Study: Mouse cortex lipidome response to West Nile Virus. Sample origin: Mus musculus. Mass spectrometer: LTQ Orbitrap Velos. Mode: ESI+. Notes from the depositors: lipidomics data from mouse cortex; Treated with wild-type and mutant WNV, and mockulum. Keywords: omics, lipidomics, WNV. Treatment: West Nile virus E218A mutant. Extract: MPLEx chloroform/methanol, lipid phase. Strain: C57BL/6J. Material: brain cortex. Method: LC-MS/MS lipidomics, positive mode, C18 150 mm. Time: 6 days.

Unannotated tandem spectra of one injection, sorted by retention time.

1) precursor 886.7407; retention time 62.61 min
198.069|2.5
382.435|9.8
502.455|2.6
519.145|3.4
520.368|12.9
528.490|38.9
559.154|5.1
573.358|6.5
648.473|5.7
724.243|5.8
725.813|3.0
757.779|1.6
762.482|4.8
812.739|13.1
840.567|9.7
850.837|100.0
851.775|23.0
854.446|3.5
868.093|19.5
869.837|8.0

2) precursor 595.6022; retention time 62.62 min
309.343|49.9
310.317|100.0
312.320|7.0
327.366|13.3
328.286|28.5
329.394|9.7
337.364|2.9
340.271|1.0
576.652|3.8
577.600|7.8

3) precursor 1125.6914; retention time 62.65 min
334.242|32.7
361.093|21.9
405.703|41.2
411.920|26.2
457.283|38.1
475.306|69.4
499.279|36.6
503.390|100.0
517.504|31.5
538.393|34.4
721.479|51.0
777.145|36.7
840.649|43.2
859.634|34.5
946.064|22.7
1009.827|46.9
1021.828|63.1
1039.923|51.1
1067.536|55.6
1083.547|62.8
1095.477|23.7
1107.770|40.5

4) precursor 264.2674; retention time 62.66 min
71.097|5.1
82.113|20.6
121.095|4.9
149.184|20.0
164.174|6.5
177.124|8.7
222.142|15.7
246.245|100.0
247.252|28.2
264.263|74.1

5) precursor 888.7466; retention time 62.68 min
648.541|2.4
649.736|4.9
650.567|4.6
651.190|1.1
666.676|1.3
667.645|2.0
668.787|2.6
810.832|2.5
811.766|14.9
812.695|100.0
813.548|2.0
830.112|2.1
830.783|8.2

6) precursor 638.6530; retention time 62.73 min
483.674|24.6
516.174|14.3
583.462|100.0
614.696|20.8
616.481|9.2

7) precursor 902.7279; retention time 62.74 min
198.838|11.6
225.045|16.1
475.182|16.6
577.599|10.1
606.864|14.2
620.561|11.5
634.301|17.2
638.214|38.7
648.658|16.6
748.221|70.9
777.974|11.4
785.063|13.1
811.666|53.4
822.001|45.6
843.423|50.4
845.360|100.0
846.952|88.0
860.944|44.0
866.116|37.7
884.339|80.1
885.026|42.9
885.670|55.8

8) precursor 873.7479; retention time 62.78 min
125.000|3.5
162.001|1.8
184.073|100.0
185.077|33.0
186.078|29.9
187.081|3.9
225.256|1.6
257.847|1.8
364.395|2.2
442.803|1.6
544.172|1.8
565.138|2.6
566.690|2.0
597.513|1.7
599.893|2.1
630.603|2.6
733.458|2.0
870.712|1.8

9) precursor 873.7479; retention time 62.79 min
184.118|24.1
435.451|18.6
467.480|28.8
503.286|25.2
507.397|53.5
508.527|21.1
514.244|21.2
516.356|46.0
549.694|30.4
559.523|18.9
608.709|28.4
620.609|18.6
712.631|22.6
762.588|52.8
772.772|27.5
784.525|46.3
799.614|31.9
802.121|26.6
802.752|100.0
819.573|23.2
844.894|30.9
857.000|73.7

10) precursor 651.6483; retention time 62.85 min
159.076|3.3
169.069|3.5
171.076|2.5
183.058|2.8
197.062|3.3
201.162|2.5
213.142|2.3
265.268|4.1
266.259|3.2
267.212|6.3
283.227|2.4
293.170|2.4
325.290|2.3
341.316|31.7
367.162|3.3
385.377|2.4
593.612|11.5
621.572|21.6
631.634|6.1
632.691|5.5
633.608|100.0
634.474|3.9

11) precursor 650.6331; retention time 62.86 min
264.227|3.9
265.317|3.5
266.282|1.2
282.251|2.4
284.352|1.2
384.387|1.9
385.426|4.6
386.419|3.0
619.842|1.5
620.688|14.0
630.809|1.3
631.733|1.5
632.647|100.0
633.739|2.1

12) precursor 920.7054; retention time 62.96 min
300.106|26.9
346.947|22.5
446.369|22.9
501.371|16.0
526.439|18.7
607.474|25.2
610.401|19.2
611.624|29.8
631.811|15.6
636.591|100.0
737.699|44.5
797.339|27.8
799.760|34.6
832.082|18.3
833.815|38.8
862.146|53.8
876.021|24.6
879.128|19.2
901.852|20.4
902.940|42.0
911.368|34.5
914.168|14.8

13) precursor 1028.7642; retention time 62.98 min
262.296|5.9
377.292|6.4
402.377|7.9
403.297|6.2
450.460|4.9
545.425|4.9
607.481|4.3
623.599|100.0
625.483|4.5
649.674|30.8
719.455|17.7
724.600|4.8
747.556|46.0
834.322|5.7
859.640|5.6
884.220|5.4
930.552|4.4
953.721|5.9
969.661|17.6
1010.098|8.0
1011.153|5.4
1012.588|4.8

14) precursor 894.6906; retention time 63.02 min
184.122|82.7
510.372|15.2
526.452|25.6
528.331|17.2
556.310|15.6
608.450|24.9
626.221|24.1
711.151|16.5
711.824|12.4
738.851|13.4
746.954|12.4
750.542|20.7
786.786|12.8
794.510|25.9
834.733|64.7
835.797|100.0
850.644|12.5
852.729|47.4
860.920|68.0
861.904|15.7
862.617|11.7
876.789|41.1

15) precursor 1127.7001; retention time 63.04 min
445.263|10.8
475.289|12.8
477.278|13.5
482.208|20.9
515.386|16.0
523.188|11.5
527.282|16.4
530.520|11.8
559.665|18.3
820.584|15.9
844.436|11.6
848.772|23.3
886.717|15.9
915.792|13.7
1029.163|15.5
1041.076|34.9
1065.502|17.3
1089.649|10.9
1091.790|14.1
1094.417|14.0
1109.416|86.7
1110.025|100.0

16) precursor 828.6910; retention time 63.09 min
184.097|5.6
349.353|1.8
472.670|2.5
645.762|4.0
686.796|2.9
687.687|100.0
688.599|2.2
694.287|1.5
695.773|1.2
704.533|1.8
705.681|1.1
740.656|1.9
742.265|1.7
758.709|1.5
769.523|16.8
785.654|4.6
792.811|1.7
800.728|1.9
810.581|7.4

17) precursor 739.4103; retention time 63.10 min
199.176|15.7
339.152|8.1
339.808|22.4
343.209|9.9
365.310|22.8
384.446|58.4
433.127|38.4
452.678|22.1
470.690|14.1
475.516|30.9
483.125|18.0
511.286|8.3
549.452|22.1
558.576|22.1
615.419|27.1
665.497|13.4
668.003|24.2
697.544|20.7
703.830|32.6
707.125|15.2
721.642|83.2
722.532|100.0

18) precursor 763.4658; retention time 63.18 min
183.994|30.4
185.054|3.3
209.151|1.0
291.261|1.1
293.319|1.0
305.368|1.2
319.332|1.7
321.959|19.9
389.397|37.2
407.399|100.0
577.703|1.2
578.503|3.6
621.553|2.9
622.723|1.2
744.903|1.1
746.331|26.9

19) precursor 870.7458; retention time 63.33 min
184.015|23.6
608.471|1.3
614.712|2.6
632.673|13.9
650.681|7.9
794.675|100.0
795.486|1.8
812.647|56.1

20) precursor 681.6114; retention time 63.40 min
163.140|12.8
245.188|22.4
336.027|10.7
341.363|100.0
395.650|12.6
495.578|31.0
511.500|47.1
568.673|33.0
584.230|61.6
663.664|56.5

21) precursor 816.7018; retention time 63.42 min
125.000|5.3
184.073|100.0
185.076|5.5
684.696|1.1
796.417|1.1

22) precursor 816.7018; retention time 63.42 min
183.946|80.8
184.992|6.3
385.176|2.0
442.532|2.5
443.370|1.3
559.685|1.1
560.533|1.7
580.469|3.3
630.594|1.7
631.631|15.6
635.678|1.2
652.721|1.6
675.597|6.1
718.625|7.1
732.995|1.5
739.729|1.5
757.025|1.1
771.501|2.1
796.994|2.1
798.741|45.8
799.733|3.0
816.698|100.0

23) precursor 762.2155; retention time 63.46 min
184.031|100.0
185.001|10.1
280.991|25.1
281.999|19.2
283.038|37.5
284.017|12.7
285.049|7.9
342.063|5.1
343.084|7.4
344.066|4.4
357.027|7.1
429.124|4.4
430.125|6.5
431.210|19.6
432.099|8.8
433.075|15.3
503.128|3.6
504.143|8.2
505.141|37.6
506.100|23.8
507.196|37.5
620.690|5.5

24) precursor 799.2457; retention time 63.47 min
264.268|34.3
265.203|46.1
266.252|29.2
267.270|8.7
447.358|1.9
605.602|6.8
606.687|3.0
614.792|4.3
615.701|21.5
616.757|50.9
617.666|50.7
618.671|100.0
619.564|12.9
620.694|12.2
633.704|6.0
634.699|22.2
635.693|24.9
636.697|29.5
637.842|3.0
740.730|2.5
755.493|1.4
780.964|4.5

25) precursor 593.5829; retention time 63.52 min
141.146|8.5
169.188|44.2
179.166|8.3
183.166|15.2
211.135|6.4
225.212|45.8
281.266|100.0
286.821|9.2
311.297|8.9
326.304|32.0
337.397|6.6
340.065|12.1
355.421|10.8
356.839|7.7
384.152|10.2
390.350|20.2
407.489|36.3
571.363|7.3
575.547|19.8
576.637|13.7
585.703|10.7
590.162|7.8

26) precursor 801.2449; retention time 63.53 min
313.195|16.2
322.270|16.4
439.373|11.6
503.374|12.7
507.481|11.5
509.602|24.4
592.646|14.9
618.279|20.1
620.876|23.5
629.464|8.9
635.773|8.6
660.810|13.2
667.810|21.7
689.602|55.9
712.563|15.6
741.903|67.3
742.654|42.2
754.832|39.3
757.549|35.3
765.708|14.0
778.391|24.6
783.893|100.0

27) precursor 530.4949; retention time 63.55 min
264.323|100.0
288.325|5.5
458.390|11.2
487.318|18.2
490.777|5.6
501.384|6.0
507.143|4.9
512.274|85.4
513.458|14.8

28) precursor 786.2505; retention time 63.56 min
184.012|75.3
280.180|45.0
294.276|47.6
418.434|45.5
431.462|26.4
463.247|50.3
502.236|26.6
534.280|27.2
543.451|28.9
604.664|38.5
605.463|87.8
622.763|37.5
627.828|74.0
652.580|100.0
687.886|31.9
693.505|32.5
726.378|63.1
752.057|29.0
753.871|39.3
756.682|37.7
767.839|47.0
768.831|70.0

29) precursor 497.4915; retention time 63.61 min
134.894|5.3
227.256|20.5
284.230|22.9
381.455|13.5
404.238|12.2
425.467|14.2
440.250|26.6
441.112|37.2
442.505|13.3
451.353|23.2
479.462|100.0
497.485|53.5

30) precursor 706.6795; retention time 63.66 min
129.839|4.0
172.892|4.0
184.073|100.0
264.267|7.3
327.080|7.4
345.224|4.5
363.409|4.4
370.426|4.1
408.406|3.5
453.219|5.3
454.224|15.4
455.812|4.2
501.762|3.8
525.371|4.6
557.063|3.7
579.359|7.0
580.363|22.0
622.977|4.0
692.323|3.9
696.047|4.8

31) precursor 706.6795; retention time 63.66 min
239.226|3.6
255.168|2.3
264.313|2.0
281.128|2.4
322.358|2.6
354.721|1.2
383.302|4.0
427.120|3.5
441.375|4.2
453.449|5.5
454.410|4.6
479.756|8.4
566.329|3.7
573.986|4.0
579.495|31.0
580.405|100.0
581.461|16.9
608.733|4.8
626.549|2.6
635.611|9.4
646.057|2.1
668.238|1.4

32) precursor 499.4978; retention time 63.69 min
135.078|20.7
152.846|4.8
287.080|20.6
291.114|39.2
305.093|28.3
333.173|8.6
425.448|13.4
427.395|66.3
463.389|11.9
481.552|100.0
482.346|11.0

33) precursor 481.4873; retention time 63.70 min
111.125|1.1
125.092|1.0
139.091|1.4
191.201|1.1
280.266|1.3
281.172|1.2
388.454|1.2
389.459|4.2
391.470|3.6
405.363|1.6
406.373|10.4
407.420|14.6
426.458|66.5
427.428|100.0
481.494|18.8

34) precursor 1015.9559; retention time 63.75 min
389.264|25.5
404.267|12.5
464.302|6.0
519.584|6.2
612.610|5.8
628.687|15.9
629.623|52.7
630.620|87.4
631.580|48.1
633.713|8.0
635.573|41.1
636.625|18.0
641.461|5.8
655.690|6.8
733.588|7.5
734.754|9.4
757.799|6.8
830.248|6.4
956.036|17.6
958.881|6.1
997.735|100.0
998.862|20.7

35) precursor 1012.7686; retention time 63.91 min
385.239|3.0
402.267|4.4
403.328|2.4
405.327|1.3
429.396|1.1
530.584|2.1
548.609|5.2
607.612|3.7
628.534|100.0
629.508|2.9
633.546|3.6
730.518|3.1
731.477|11.8
746.664|1.2
993.913|2.8
994.804|38.9
995.758|2.0
1012.781|7.5

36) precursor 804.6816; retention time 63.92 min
184.027|100.0
217.137|7.3
237.007|6.0
330.266|3.9
437.429|4.2
492.535|4.6
538.231|5.0
548.031|4.1
559.390|4.8
566.376|7.9
570.331|8.7
580.323|6.2
644.775|7.3
680.597|16.6
745.534|14.4
746.782|5.8
748.542|3.9
772.577|8.6
785.821|5.7
786.595|16.3
787.389|10.4
804.684|62.5

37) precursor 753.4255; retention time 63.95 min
251.242|1.7
279.302|2.0
340.010|18.2
361.350|43.6
362.351|3.2
364.263|6.6
365.292|8.0
379.343|100.0
389.297|2.0
390.354|5.2
392.215|13.3
393.327|15.4
612.444|2.6
628.586|1.7
655.660|5.4
694.588|17.3
695.479|1.5
708.803|1.6
710.337|3.8
734.776|1.8
735.834|16.0
736.468|31.3

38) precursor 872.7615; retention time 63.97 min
125.000|3.0
184.073|100.0
185.077|11.8
186.078|3.6
266.285|1.3
274.969|1.8
284.295|3.5
302.305|1.6
634.649|19.9
652.660|3.2

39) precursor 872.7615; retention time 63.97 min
184.036|14.2
185.970|20.9
276.059|12.2
311.367|24.3
434.366|14.4
486.184|18.0
488.404|11.2
506.349|11.5
534.303|12.9
597.473|51.7
598.536|100.0
599.634|16.4
616.409|14.2
644.950|14.0
710.533|14.4
774.540|16.9
785.502|15.3
813.214|23.3
836.787|16.6
843.678|14.0
855.093|13.4
855.803|24.6

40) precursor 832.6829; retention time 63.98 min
339.927|1.8
395.344|2.7
401.305|2.7
413.247|5.2
429.493|1.9
475.870|1.9
549.272|4.2
620.785|2.4
623.319|3.1
670.703|3.5
694.290|2.6
716.723|2.9
724.886|4.1
726.886|4.6
745.578|1.7
759.036|2.2
773.656|3.2
789.579|6.7
792.071|3.7
814.233|2.8
817.879|1.7
832.692|100.0

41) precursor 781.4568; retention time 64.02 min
265.202|28.2
525.460|3.5
580.683|29.3
601.583|100.0
618.782|77.5
619.711|10.9
684.118|15.5
722.720|15.5
738.632|20.8

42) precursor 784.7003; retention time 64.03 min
220.033|5.2
292.295|5.7
315.323|5.4
323.277|5.4
488.265|5.4
528.367|5.3
592.737|5.6
601.668|14.0
602.568|12.1
603.661|30.1
604.684|100.0
606.419|6.5
620.760|6.5
621.714|19.5
622.684|60.8
680.745|5.2
714.734|9.5
725.632|40.8
735.919|11.5
738.721|7.3
756.576|8.5
766.749|14.6

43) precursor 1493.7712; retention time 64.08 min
91.055|3.7
93.972|3.2
95.086|5.1
121.100|3.7
135.117|4.0
192.819|3.4
203.179|6.5
206.925|3.2
237.221|3.7
256.959|13.8
262.244|3.7
274.969|100.0
294.933|3.1
311.257|13.5
337.274|9.8
597.490|19.2
623.500|15.9
755.019|3.3
791.158|3.2
1285.566|3.8
1298.262|9.7
1403.486|4.1

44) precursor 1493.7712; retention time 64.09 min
311.194|3.2
573.636|2.6
597.509|28.8
621.546|3.6
623.541|34.5
647.566|2.3
821.542|2.7
847.472|8.0
853.557|8.3
869.469|2.1
871.468|98.7
872.685|2.6
873.488|4.3
879.524|6.6
895.527|10.9
896.738|12.8
897.474|100.0
898.184|4.4
921.562|9.4
1104.725|2.0
1450.104|1.9
1476.082|5.3

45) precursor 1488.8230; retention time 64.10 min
818.552|40.2
836.711|50.3
853.657|28.3
859.503|29.7
860.442|23.5
885.611|22.9
966.949|18.2
1006.532|21.4
1080.905|27.5
1109.723|23.6
1327.908|30.4
1347.031|22.1
1348.105|74.3
1360.242|21.5
1364.894|19.5
1428.544|42.7
1431.729|31.3
1439.071|26.0
1446.294|40.8
1452.964|31.8
1471.167|100.0
1472.093|33.4

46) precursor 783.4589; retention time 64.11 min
163.908|8.0
264.295|26.1
265.213|5.7
271.035|3.3
334.918|8.6
366.135|5.8
414.921|6.1
602.663|19.1
603.682|87.1
604.469|48.2
605.791|27.4
620.335|12.8
621.690|56.6
642.588|31.7
724.743|42.6
740.610|100.0
766.755|15.6

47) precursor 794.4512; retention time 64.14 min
184.198|1.7
264.210|45.2
426.329|3.0
445.047|1.6
468.355|1.9
503.471|3.0
510.312|1.5
602.730|6.2
614.646|100.0
615.426|9.9
616.689|10.7
632.702|37.8
633.326|3.0
651.515|3.7
696.605|1.1
751.329|3.2
775.922|3.5
776.611|7.0
789.057|1.9

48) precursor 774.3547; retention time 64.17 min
164.154|18.4
276.244|13.4
314.078|33.5
354.253|13.3
406.497|31.6
417.380|14.5
432.262|28.2
434.182|15.8
453.497|13.4
522.181|7.8
589.863|11.4
591.541|40.0
592.831|22.5
648.698|34.8
676.367|35.2
702.759|25.5
738.102|19.0
756.627|100.0

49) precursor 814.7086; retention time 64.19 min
120.966|7.9
125.000|3.0
142.991|2.5
164.008|6.9
184.073|100.0
200.002|2.5
207.998|11.8
211.178|2.9
216.233|2.6
261.803|2.4
284.294|4.0
361.061|2.5
406.989|2.5
423.385|3.6
424.382|3.5
425.394|2.9
480.319|2.4
624.407|2.6
634.656|7.6
651.530|6.4
673.516|22.5
753.408|6.7

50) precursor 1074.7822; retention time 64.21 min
342.329|1.5
446.255|0.9
452.408|1.7
463.438|1.0
464.366|2.4
494.522|1.2
550.298|8.6
568.314|1.7
627.799|1.0
690.544|1.7
746.607|12.7
747.621|1.8
764.592|22.7
790.449|4.2
791.737|0.9
818.641|1.3
859.642|1.0
891.873|5.0
1030.025|1.4
1056.721|5.6
1057.792|1.1
1074.779|100.0

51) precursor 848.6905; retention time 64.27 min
184.073|11.7
185.077|2.5
186.078|0.9
848.695|100.0

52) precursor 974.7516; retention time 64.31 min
392.722|27.2
433.291|40.2
514.377|26.0
536.553|24.1
575.391|41.2
615.763|56.0
618.726|39.8
621.290|58.8
635.806|40.3
667.661|35.0
707.583|29.4
723.146|24.8
820.485|56.7
833.574|25.2
876.358|26.7
888.071|27.0
913.910|24.0
918.203|28.6
937.774|57.5
956.134|100.0
956.995|75.4
957.673|98.8

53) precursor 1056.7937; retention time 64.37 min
308.318|3.2
324.224|1.1
405.261|2.2
429.300|1.4
430.304|12.2
431.448|4.2
444.752|1.3
473.384|2.1
618.420|1.4
649.615|33.5
650.348|1.2
651.604|100.0
718.714|1.1
747.558|24.8
915.906|1.3
958.818|2.3
1038.977|6.6

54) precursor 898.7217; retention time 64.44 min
183.994|100.0
337.253|3.1
422.314|2.1
504.379|3.8
561.726|4.4
588.516|2.5
619.083|2.5
624.682|9.1
634.462|6.0
651.636|2.5
757.363|2.7
758.639|3.6
775.748|3.4
835.732|5.6
836.753|3.4
838.876|8.0
839.876|5.1
843.440|3.8
879.851|5.7
880.812|9.7
881.775|3.2
889.354|3.6

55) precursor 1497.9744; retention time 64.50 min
598.829|10.0
599.633|23.7
600.625|25.0
623.544|24.4
624.534|29.6
627.716|9.8
848.512|11.9
871.437|20.5
872.583|34.3
873.518|100.0
874.443|74.4
875.503|44.3
897.496|34.4
898.537|90.0
899.533|64.4
900.500|34.4
901.495|9.7
924.510|10.3
925.478|9.1
1229.874|14.9
1454.102|16.3
1480.088|61.5

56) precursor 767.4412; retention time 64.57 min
264.211|21.8
305.138|7.3
339.354|8.2
389.786|15.1
411.476|7.6
441.427|6.2
455.171|8.1
485.421|14.9
587.638|100.0
589.615|21.2
605.775|29.6
626.643|97.2
627.537|17.6
643.787|6.5
647.741|24.7
669.615|43.9
695.649|16.6
722.348|5.7
724.444|11.1
731.618|5.6
748.867|27.5
749.950|15.6

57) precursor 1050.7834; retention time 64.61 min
399.344|3.0
424.254|1.8
428.304|1.7
446.258|2.8
463.162|1.5
474.397|3.0
526.336|9.9
655.636|1.9
665.181|2.4
704.822|2.4
725.562|2.2
744.732|6.4
746.508|14.5
764.491|15.8
766.639|2.2
769.607|2.4
774.209|2.2
780.700|1.8
992.538|3.4
1015.949|1.7
1032.926|4.2
1050.775|100.0

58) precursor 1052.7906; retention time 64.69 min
319.294|3.6
402.247|13.0
414.329|4.6
417.293|14.6
418.379|11.8
426.254|6.8
428.961|4.4
430.341|5.3
445.177|15.0
446.210|5.3
526.337|6.7
527.522|7.0
674.666|4.1
748.653|5.5
765.632|7.1
766.663|7.5
768.450|4.7
929.763|3.9
993.796|7.6
1034.761|10.4
1035.635|5.3
1052.790|100.0

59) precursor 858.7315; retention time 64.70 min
184.021|42.8
226.240|7.0
373.677|6.7
513.782|10.3
574.468|7.9
576.465|9.5
652.994|6.9
673.469|100.0
691.743|8.6
717.805|8.0
745.709|10.0
760.655|21.5
771.586|56.3
772.776|9.4
798.690|14.5
800.694|8.0
813.156|14.1
816.706|8.7
823.453|11.8
827.688|8.1
840.840|41.6
848.153|7.7

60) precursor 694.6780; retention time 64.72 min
187.069|5.8
297.250|7.9
311.226|8.5
323.154|8.0
326.209|6.8
339.381|6.4
340.159|6.6
385.189|11.0
438.445|23.5
452.891|5.9
507.524|15.3
508.502|8.7
570.580|14.5
606.861|5.6
618.531|12.0
621.708|11.4
636.705|32.4
638.505|6.4
649.569|9.9
652.523|6.9
676.644|100.0
677.631|76.6

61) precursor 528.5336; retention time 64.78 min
190.158|59.9
255.096|13.5
368.084|79.8
432.356|100.0
456.514|43.3
466.935|40.7
468.498|52.4
510.486|61.3
511.277|75.3

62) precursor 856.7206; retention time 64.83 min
293.173|21.8
432.284|20.8
458.269|18.5
462.267|20.7
572.182|18.6
611.520|38.6
624.262|29.4
629.266|41.5
649.750|27.5
652.766|21.7
671.610|53.6
673.729|35.1
715.557|36.6
748.683|22.5
773.972|25.5
797.558|47.7
798.614|62.2
809.829|22.7
820.561|19.3
824.827|20.8
837.782|25.1
839.680|100.0

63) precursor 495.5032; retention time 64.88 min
182.157|1.1
210.180|1.1
402.477|1.8
403.452|4.9
419.395|1.3
420.472|7.7
421.434|18.8
422.516|1.5
423.480|2.6
439.297|10.7
440.448|40.6
441.460|100.0
442.318|1.4
